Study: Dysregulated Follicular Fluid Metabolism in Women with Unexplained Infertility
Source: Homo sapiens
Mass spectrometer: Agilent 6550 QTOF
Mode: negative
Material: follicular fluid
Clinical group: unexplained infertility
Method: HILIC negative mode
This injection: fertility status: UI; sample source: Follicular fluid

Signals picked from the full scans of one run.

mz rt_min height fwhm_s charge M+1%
265.8432 2.37 8.4e2 11 - -
187.8729 2.37 7.0e2 47 - -
208.8665 2.37 4.0e2 22 - -
264.8511 2.37 3.8e2 22 - -
206.8642 2.37 3.5e2 15 - -
145.9296 2.40 7.8e2 135 - -
230.9558 2.40 5.9e2 47 - -
126.8815 2.40 5.5e2 19 - -
182.9539 2.40 5.1e2 48 - -
118.0498 2.40 4.8e2 52 - -
788.9880 2.40 4.0e2 52 - -
146.9391 2.40 3.6e2 11 - -
660.0820 2.40 3.6e2 17 - -
161.9469 2.40 3.3e2 17 - -
160.9775 2.40 3.1e2 13 - -
751.0192 2.40 2.6e2 10 - -
158.9781 2.44 1.1e3 19 - -
166.8324 2.44 1.0e3 98 - -
616.1402 2.44 9.2e2 54 - -
642.1098 2.44 6.0e2 21 - -
210.9487 2.44 5.4e2 28 - -
299.8304 2.44 4.5e2 34 - -
668.0698 2.44 3.9e2 7 - -
747.0047 2.44 3.8e2 29 - -
247.0395 2.46 8.0e2 55 - -
184.9485 2.46 7.5e2 13 - -
649.5889 2.46 5.2e2 8 - -
262.8546 2.46 4.3e2 16 - -
666.5963 2.46 4.0e2 17 - -
826.1113 2.46 2.7e2 12 - -
261.8127 2.47 8.0e2 32 - -
170.9861 2.47 5.8e2 20 - -
116.9940 2.47 5.2e2 16 - -
173.1038 2.47 4.9e2 22 - -
725.0180 2.47 4.4e2 19 - -
645.1033 2.47 4.2e2 27 - -
708.0472 2.47 3.2e2 17 - -
257.0698 2.47 3.1e2 10 - -
228.9604 2.49 5.3e2 67 - -
745.0054 2.49 4.9e2 61 - -
